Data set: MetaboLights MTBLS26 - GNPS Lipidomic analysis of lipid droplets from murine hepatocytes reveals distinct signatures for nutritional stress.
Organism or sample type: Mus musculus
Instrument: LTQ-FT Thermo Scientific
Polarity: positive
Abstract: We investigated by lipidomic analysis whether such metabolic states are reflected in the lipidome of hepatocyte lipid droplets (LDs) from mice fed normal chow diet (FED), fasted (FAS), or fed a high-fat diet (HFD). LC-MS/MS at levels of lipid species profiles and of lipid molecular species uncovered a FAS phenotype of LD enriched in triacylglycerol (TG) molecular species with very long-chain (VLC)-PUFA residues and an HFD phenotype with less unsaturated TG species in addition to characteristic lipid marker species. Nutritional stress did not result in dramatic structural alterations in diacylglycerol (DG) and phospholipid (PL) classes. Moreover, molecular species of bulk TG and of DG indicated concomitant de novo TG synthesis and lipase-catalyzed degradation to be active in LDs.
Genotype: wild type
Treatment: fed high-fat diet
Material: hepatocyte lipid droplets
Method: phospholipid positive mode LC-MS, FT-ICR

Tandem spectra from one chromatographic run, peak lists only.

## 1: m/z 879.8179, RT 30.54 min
575.4763: 2802; 577.4299: 3037; 578.4866: 4502; 579.4995: 3486; 580.6130: 2088; 597.3943: 9999; 599.5225: 4804; 601.5500: 1223; 604.6793: 944; 605.5269: 3459; 606.6093: 3205; 623.4204: 8866; 625.6380: 1881; 811.5600: 538; 861.8698: 355; 862.5692: 1780

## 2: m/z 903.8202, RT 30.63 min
503.9091: 433; 599.4826: 9999; 604.5878: 995; 621.4078: 3264; 623.6461: 1647; 625.0909: 402; 646.5892: 741; 647.4209: 6191; 847.7329: 2234

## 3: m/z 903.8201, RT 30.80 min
307.1309: 1001; 599.4722: 4087; 604.5887: 3008; 620.3636: 460; 621.5306: 2053; 623.6364: 542; 647.5787: 9999; 649.4988: 926; 780.5010: 1927

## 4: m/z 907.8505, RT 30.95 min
577.4597: 617; 578.7224: 600; 597.4680: 690; 599.5856: 478; 602.4135: 426; 603.5411: 913; 606.5045: 382; 608.5842: 3823; 623.4141: 901; 624.6801: 585; 625.5112: 9999; 627.5904: 421; 633.4637: 2031; 634.6004: 2429; 647.2252: 467; 651.3973: 1737; 653.5386: 991; 799.8704: 375; 804.4814: 863; 816.7680: 568; 839.0000: 211; 839.6749: 588; 847.7802: 459; 884.2211: 604; 889.1818: 240; 890.5615: 893; 891.1816: 710

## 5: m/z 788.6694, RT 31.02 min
184.0356: 9999; 185.1066: 778; 367.2652: 329; 368.1336: 290; 460.1397: 240; 603.5834: 204; 720.5021: 1340; 742.7644: 1048; 744.5916: 251; 760.7527: 420; 770.5528: 781

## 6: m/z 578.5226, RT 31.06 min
135.0872: 636; 137.0468: 514; 148.9300: 1528; 152.0480: 515; 163.0049: 874; 221.2256: 486; 222.1810: 770; 239.2065: 2137; 240.0372: 1322; 248.2774: 2734; 265.2404: 8803; 266.3150: 5825; 282.0476: 1517; 313.2208: 999; 314.2959: 2851; 321.3238: 926; 322.2040: 2671; 354.9942: 728; 463.7169: 664; 503.6870: 782; 504.4091: 1227; 509.7345: 8202; 510.8488: 6122; 531.8276: 2315; 532.9078: 4404; 533.6774: 1324; 547.8182: 1031; 550.0045: 1095; 550.5471: 681; 555.9613: 574; 556.8572: 513; 559.7965: 4677; 560.7115: 9999; 561.5033: 720; 568.7794: 1004; 569.9589: 605

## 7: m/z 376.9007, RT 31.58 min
189.1400: 435; 201.0506: 259; 214.9115: 3203; 228.9881: 9999; 230.9572: 217; 233.0002: 2544; 243.0119: 2832; 246.9332: 5834; 261.0577: 1382; 289.2499: 475; 317.0433: 238; 319.6866: 243; 330.8224: 452; 332.1429: 256; 334.8304: 480; 341.4001: 332; 346.8701: 410; 354.0364: 261; 357.2340: 271; 358.2240: 961; 358.9717: 3481; 365.0988: 601

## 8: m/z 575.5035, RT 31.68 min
134.9814: 2134; 137.0478: 793; 146.9089: 1521; 159.0909: 515; 160.8182: 422; 189.1375: 951; 219.1388: 797; 237.3002: 3217; 239.1343: 1041; 245.1337: 2934; 247.2969: 2125; 263.2663: 3718; 265.3056: 3342; 301.2727: 448; 311.2195: 875; 313.3095: 6694; 319.2952: 8315; 339.2254: 7826; 415.1384: 911; 431.1335: 1692; 444.9062: 1312; 490.5985: 1294; 501.6753: 944; 506.8623: 9750; 514.9749: 1948; 516.9172: 1920; 528.8376: 9999; 530.0903: 2149; 545.5060: 2529; 546.3992: 868; 551.9957: 3012; 552.6364: 419; 556.6549: 6591; 557.8008: 1954; 558.5904: 1323; 566.2313: 901

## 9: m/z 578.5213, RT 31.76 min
149.1424: 1160; 165.1669: 3664; 207.0472: 1029; 221.1314: 1356; 222.0929: 1954; 239.2312: 3425; 240.1921: 4480; 265.1818: 7719; 266.1725: 9999; 281.1373: 976; 313.3259: 5898; 322.3326: 3647; 355.0880: 2627; 356.1408: 1055; 364.8289: 5312; 400.9308: 2546; 415.8580: 1185; 418.1374: 1078; 441.6826: 980; 489.8310: 4494; 504.5466: 1806; 509.9932: 4204; 517.9669: 4257; 519.1818: 738; 519.8550: 1295; 531.7726: 2182; 532.8004: 3552; 534.0497: 1312; 547.0909: 828; 550.2252: 1954; 554.9577: 1027; 556.0909: 700; 557.3564: 2883; 560.0734: 2358; 560.8739: 6108; 565.8677: 1850

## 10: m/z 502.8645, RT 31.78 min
221.1719: 944; 242.9196: 202; 281.0223: 9999; 298.7093: 594; 341.1646: 1202; 358.8824: 2837; 372.9080: 7836; 389.8243: 203; 415.1015: 1629; 457.0096: 822; 460.7860: 308; 472.7845: 449; 480.1129: 415; 484.5701: 255; 485.2916: 284

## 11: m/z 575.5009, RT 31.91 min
147.1802: 1532; 149.0894: 2910; 160.9529: 1041; 179.2224: 1276; 191.2277: 860; 237.2819: 9999; 239.2202: 1135; 247.2730: 2634; 249.0901: 1797; 263.1726: 5966; 313.2158: 8944; 319.3285: 6879; 337.1818: 498; 339.3675: 5810; 402.0909: 496; 414.9243: 2309; 426.8626: 1438; 444.9558: 1141; 468.4546: 693; 501.5796: 4248; 506.7752: 4470; 507.8700: 3037; 515.0522: 1166; 515.6790: 906; 528.8916: 9857; 529.9551: 1947; 531.4545: 516; 540.5455: 524; 545.7754: 2063; 551.4143: 1071; 552.2728: 480; 553.4545: 545; 556.8536: 6879; 557.6403: 1534; 558.1818: 2680; 574.0000: 491

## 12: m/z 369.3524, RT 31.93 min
94.9077: 1440; 105.1106: 687; 109.1091: 1233; 121.0450: 729; 123.1036: 1301; 133.0623: 1071; 135.1206: 3923; 147.1351: 2422; 149.1625: 2507; 161.1503: 5956; 165.0459: 872; 175.1565: 2442; 189.0818: 2084; 201.2013: 936; 203.2060: 3562; 215.1533: 4431; 219.1979: 1482; 229.2074: 3049; 231.1371: 796; 233.2131: 3977; 239.2708: 1910; 243.2329: 4462; 245.3068: 994; 247.1367: 1326; 257.2228: 5517; 259.1645: 4746; 273.2712: 1057; 280.9205: 9999; 285.1847: 1586; 287.2950: 3342; 295.2237: 944; 310.9073: 843; 313.2369: 1291; 326.9933: 8134; 328.1171: 2364; 351.1723: 2988

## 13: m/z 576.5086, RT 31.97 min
164.0909: 513; 166.1818: 681; 243.9649: 1146; 246.1343: 967; 263.1821: 2917; 265.1913: 2106; 319.0909: 444; 325.0000: 480; 340.2318: 1312; 363.2230: 1017; 470.0909: 456; 507.8702: 3083; 508.9170: 5043; 515.9091: 434; 516.7986: 3349; 526.8182: 530; 530.1685: 9999; 532.5885: 1136; 541.4545: 443; 552.8185: 2593; 556.8655: 1138; 558.8204: 1994; 567.0001: 2766

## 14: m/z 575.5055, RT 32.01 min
137.0976: 1964; 147.1266: 3154; 219.1419: 2385; 235.1310: 1280; 237.2758: 7934; 239.2727: 469; 243.2727: 470; 245.1408: 5112; 247.2755: 1680; 263.1823: 4274; 265.2481: 3791; 293.2284: 1257; 296.9079: 1982; 301.3256: 3022; 313.3103: 6391; 319.2784: 9896; 321.3262: 5112; 335.3636: 606; 339.3581: 6977; 362.9571: 1199; 426.7544: 1044; 475.3636: 533; 489.9091: 570; 490.9091: 628; 501.5383: 2971; 506.9561: 3071; 516.8611: 1277; 519.5355: 2064; 522.3184: 2140; 528.9374: 9999; 529.8844: 6054; 531.9113: 1440; 533.9091: 572; 556.7724: 1059; 557.8927: 2832; 566.8182: 508

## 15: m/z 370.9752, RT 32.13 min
122.9196: 309; 136.0990: 415; 147.1147: 854; 148.1867: 261; 149.0450: 676; 162.1449: 403; 190.1846: 416; 203.2259: 389; 216.0704: 310; 230.1816: 386; 243.1012: 879; 244.2939: 988; 248.3017: 463; 259.2759: 239; 281.1520: 368; 281.9140: 826; 283.2052: 632; 288.3063: 689; 302.8622: 263; 312.0689: 3540; 314.1933: 296; 327.0056: 316; 348.1815: 210; 353.3482: 2068; 354.9321: 9999

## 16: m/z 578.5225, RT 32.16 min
136.8182: 493; 150.9901: 2328; 174.1818: 634; 188.2286: 1055; 221.0706: 3325; 222.0065: 2549; 238.9986: 2173; 240.0911: 4062; 247.1853: 3120; 248.1818: 674; 265.2104: 9999; 266.3160: 4318; 282.0353: 5253; 313.3071: 8603; 320.0402: 1571; 355.0152: 4150; 356.2295: 1110; 364.9472: 2719; 416.0404: 1407; 504.4546: 495; 509.7392: 2312; 520.0004: 2632; 531.9747: 7621; 555.6364: 597; 567.7247: 2129

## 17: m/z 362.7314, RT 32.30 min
201.1330: 1023; 219.2273: 832; 243.0000: 494; 258.0000: 429; 260.9091: 414; 276.1818: 469; 276.9091: 430; 288.1407: 1006; 302.6801: 4458; 303.8603: 1669; 317.0516: 5175; 318.0486: 1335; 326.9547: 885; 328.8325: 2018; 334.9501: 964; 344.1577: 8588; 345.2303: 9999

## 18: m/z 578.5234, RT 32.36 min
135.0909: 615; 151.0000: 651; 221.9588: 1426; 239.0796: 2392; 240.1392: 1821; 248.2727: 582; 266.2648: 9999; 308.3636: 578; 313.2691: 6987; 314.2814: 7114; 318.1818: 596; 355.9588: 1634; 364.8472: 6098; 383.7733: 1621; 402.0379: 2108; 415.0909: 714; 415.8760: 4480; 432.9110: 2131; 440.7273: 600; 489.9825: 3366; 504.5881: 1677; 509.8587: 1799; 510.9725: 3947; 519.7273: 614; 533.0463: 1737; 560.0310: 7128

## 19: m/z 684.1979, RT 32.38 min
266.9513: 449; 341.0563: 3249; 355.0872: 1815; 429.0466: 9999; 520.9938: 279; 562.9599: 238; 578.5902: 506; 616.9612: 209; 637.5510: 265; 666.4108: 643

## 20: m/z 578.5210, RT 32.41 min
149.0971: 2788; 205.2171: 1371; 221.0654: 9999; 234.1818: 688; 239.2307: 1115; 240.1818: 689; 265.2556: 6703; 281.0434: 1192; 314.3773: 3584; 355.0049: 2054; 355.9970: 2263; 365.0055: 2446; 366.0000: 699; 415.9107: 2549; 448.9091: 754; 490.2275: 1533; 509.6785: 1991; 515.0000: 521; 519.2728: 536; 532.0462: 1118; 532.9182: 2085; 560.7673: 2780; 561.4545: 540

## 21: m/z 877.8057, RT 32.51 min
577.5202: 6635; 578.5137: 9999; 603.5304: 3862; 604.5243: 9091; 606.5190: 525; 831.8762: 446; 860.7119: 5000

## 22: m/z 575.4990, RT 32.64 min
135.1459: 1047; 137.1686: 2639; 145.0493: 1052; 149.1111: 3742; 151.1818: 488; 235.2210: 1056; 237.1321: 7475; 245.2619: 1754; 246.9525: 1199; 249.1818: 477; 263.2743: 2785; 265.1751: 5707; 303.1818: 414; 311.2659: 1411; 313.2437: 4941; 319.2412: 9999; 334.9584: 1163; 358.0469: 967; 400.9091: 424; 424.7799: 1109; 456.9593: 1172; 501.4565: 1616; 506.9004: 2744; 507.8182: 454; 514.9091: 572; 519.5941: 962; 528.7286: 6074; 529.8173: 1892; 531.6364: 530; 532.9454: 1120; 540.8182: 449; 556.5914: 1365; 557.9153: 3139

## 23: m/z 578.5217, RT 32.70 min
135.0420: 1496; 149.0500: 834; 153.0541: 881; 185.0909: 340; 221.0476: 801; 238.8646: 667; 243.1331: 760; 265.2614: 6371; 266.2676: 9999; 282.0021: 1141; 304.3636: 365; 355.0084: 2685; 415.8212: 1288; 504.1749: 1126; 507.2727: 498; 509.5648: 2671; 510.8136: 2834; 518.9277: 1584; 533.0455: 912; 547.5009: 714; 549.1818: 517; 560.6119: 2727

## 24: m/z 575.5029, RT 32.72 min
133.0566: 2472; 139.0909: 526; 147.0784: 1944; 161.0818: 1861; 171.1282: 1357; 187.0000: 436; 189.0909: 403; 191.0506: 916; 203.1344: 712; 208.8649: 763; 219.0564: 947; 235.1416: 819; 237.2001: 5502; 239.2361: 3371; 263.1761: 1559; 265.1436: 4545; 301.1818: 459; 311.3601: 1728; 313.1756: 9999; 313.7273: 595; 319.2346: 6952; 431.0000: 342; 446.9091: 518; 448.1353: 1135; 460.0388: 1114; 501.5221: 3457; 506.9559: 895; 507.8610: 3459; 513.9091: 531; 514.9546: 730; 528.8281: 4480; 529.8734: 2439; 557.6364: 434

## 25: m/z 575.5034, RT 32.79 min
133.0909: 754; 135.1351: 2456; 137.0476: 1147; 149.1491: 4128; 157.1264: 1136; 163.1379: 1097; 165.0383: 1306; 170.9091: 461; 186.9504: 980; 201.0000: 475; 205.0909: 507; 219.2246: 1908; 237.2761: 4582; 239.2789: 3437; 245.2780: 2971; 265.2635: 4709; 311.1435: 1074; 313.1734: 9608; 319.3430: 9999; 337.3151: 1051; 339.3067: 7050; 362.1252: 1210; 415.3636: 526; 501.4490: 4768; 506.9597: 1051; 514.9693: 7875; 515.6772: 1533; 529.1305: 1183; 529.6374: 2318; 545.5455: 478; 556.6364: 494; 557.4958: 5361

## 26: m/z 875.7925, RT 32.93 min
447.2727: 223; 575.5214: 1941; 576.4788: 8915; 577.6314: 1526; 578.5197: 7011; 601.5483: 4682; 602.5369: 9999; 603.4666: 659; 604.1368: 650; 604.6844: 1567; 723.0909: 228; 840.7983: 1527; 857.7273: 225; 858.5419: 6440; 860.5555: 947

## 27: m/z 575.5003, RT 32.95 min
148.8648: 842; 161.0909: 393; 175.0502: 1006; 177.0909: 527; 188.8182: 405; 199.2286: 859; 239.1397: 1749; 245.1786: 2008; 249.2205: 1343; 263.1884: 4033; 265.1995: 4001; 292.9642: 1131; 311.2727: 402; 313.2617: 4733; 319.3299: 9999; 339.0721: 7245; 353.0909: 414; 384.2284: 861; 429.2727: 412; 488.0000: 431; 501.4599: 1802; 507.0122: 1714; 507.9063: 1817; 529.0000: 394; 529.6614: 1478; 542.6810: 1269; 547.7381: 2291; 557.9315: 3989

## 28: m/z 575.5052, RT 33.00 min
135.0573: 1893; 137.0045: 1632; 163.1363: 858; 165.0000: 548; 177.0934: 2629; 187.0909: 454; 201.2223: 1019; 223.2727: 431; 237.2645: 3271; 247.2398: 1946; 251.1818: 420; 263.2953: 6035; 265.2105: 6249; 291.1392: 1126; 311.1745: 1835; 313.2701: 5698; 319.2910: 9999; 329.1818: 415; 337.1818: 449; 339.3779: 6825; 360.7273: 665; 442.2160: 1164; 470.5455: 437; 484.5455: 565; 492.6826: 987; 501.5580: 3481; 507.1367: 1411; 528.8165: 4184; 529.7672: 1193; 556.7282: 2719

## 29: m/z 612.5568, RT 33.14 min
221.1384: 288; 223.1850: 542; 267.0505: 278; 267.9993: 350; 269.0074: 485; 281.0888: 359; 283.0444: 268; 313.1614: 3423; 339.3593: 2124; 355.0466: 5966; 355.9363: 3935; 356.9326: 9999; 372.9930: 571; 399.1774: 380; 514.8555: 212; 525.7266: 437; 543.9132: 521; 549.4020: 265; 565.7333: 530; 566.7723: 225; 577.3537: 2412; 592.5422: 385; 593.8649: 433; 594.4082: 903; 594.9179: 1452; 595.5657: 1160

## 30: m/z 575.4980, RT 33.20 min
131.0000: 464; 135.1258: 4321; 149.1272: 3942; 161.1155: 5927; 163.1818: 472; 219.0461: 931; 235.1818: 439; 237.2208: 2142; 239.0516: 1176; 245.2158: 3010; 263.3003: 9999; 265.2095: 6718; 296.8743: 1691; 301.1818: 690; 313.3304: 8466; 319.3337: 9540; 339.2606: 5873; 412.7273: 428; 414.8182: 461; 441.4051: 958; 483.2727: 519; 501.7246: 1686; 508.0495: 3989; 515.0521: 1116; 528.7183: 4772; 537.0439: 1847; 547.2320: 1109; 556.8130: 1780

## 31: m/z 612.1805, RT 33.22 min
267.1031: 602; 268.8195: 569; 281.1069: 517; 282.2598: 685; 313.2621: 758; 339.4088: 408; 354.9894: 7197; 355.9901: 4421; 357.0539: 9999; 373.1086: 866; 464.3171: 294; 465.3538: 570; 527.7683: 292; 544.8250: 1171; 576.4648: 1090; 581.8193: 604; 593.8804: 1731

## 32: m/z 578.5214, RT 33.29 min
146.0909: 442; 221.0104: 4387; 223.2191: 966; 239.1325: 992; 248.2196: 4221; 265.2636: 9999; 281.0838: 2132; 286.0372: 1073; 313.1953: 3652; 314.3303: 1609; 321.1368: 779; 355.9072: 1592; 365.7273: 387; 420.9604: 909; 448.1818: 401; 489.9171: 2705; 490.7273: 622; 494.1414: 1803; 504.5901: 888; 510.8952: 1990; 518.6823: 938; 531.8224: 1504; 532.8499: 4433; 536.3636: 388; 557.8657: 892; 559.8182: 608

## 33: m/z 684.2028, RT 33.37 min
221.2742: 339; 267.0873: 562; 281.0255: 357; 341.0842: 3039; 355.0914: 1467; 384.3306: 561; 409.4698: 237; 428.9402: 9999; 637.5772: 339

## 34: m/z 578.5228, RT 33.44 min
188.0909: 460; 221.1073: 2863; 222.1984: 3652; 238.9560: 942; 240.0887: 2217; 247.2897: 4306; 248.2963: 2610; 265.2403: 4570; 266.2837: 9999; 281.0000: 412; 282.1344: 1066; 313.3265: 1024; 355.0909: 382; 356.2355: 1209; 364.8182: 505; 401.0000: 397; 417.9479: 1015; 464.4085: 1423; 465.1818: 500; 488.8643: 1151; 493.0000: 580; 504.3086: 981; 509.8079: 2541; 510.8321: 1930; 532.0167: 1898; 532.6774: 991; 537.0000: 1503; 560.5032: 1837

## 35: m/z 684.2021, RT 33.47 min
251.0454: 211; 266.9499: 262; 341.0587: 2378; 354.9554: 1560; 410.2848: 458; 411.1868: 276; 429.0532: 9999; 444.9795: 345; 576.8763: 493; 615.7757: 209; 637.7003: 207; 666.6852: 595

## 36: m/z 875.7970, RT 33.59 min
297.3636: 281; 575.4431: 5395; 576.5999: 9999; 577.6172: 1684; 578.5584: 3535; 601.4916: 7426; 602.6148: 7963; 603.4891: 1869; 604.4906: 5742; 829.5294: 2881; 858.5743: 8861

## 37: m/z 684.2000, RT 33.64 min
267.1943: 297; 280.9813: 248; 340.9617: 3149; 355.0490: 2053; 410.1844: 204; 428.9387: 9999; 445.0056: 307; 642.0192: 689; 667.0939: 317

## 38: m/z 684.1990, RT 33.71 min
266.9832: 434; 281.2682: 325; 340.9444: 2378; 355.0817: 2452; 410.4964: 244; 428.9523: 9999; 616.0391: 318; 666.6157: 463; 667.1783: 219

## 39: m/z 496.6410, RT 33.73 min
183.8601: 4812; 277.1818: 2780; 392.1818: 2527; 395.0000: 1988; 427.9514: 4497; 429.1314: 6738; 450.9091: 2326; 451.9982: 9999; 477.9916: 8046

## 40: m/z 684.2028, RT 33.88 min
221.0452: 223; 267.0599: 500; 281.0388: 334; 341.0251: 3210; 355.0276: 1654; 370.9523: 206; 428.9327: 9999; 444.9032: 242; 502.9030: 201; 578.4752: 546; 615.8086: 272; 666.5394: 391; 668.5934: 980
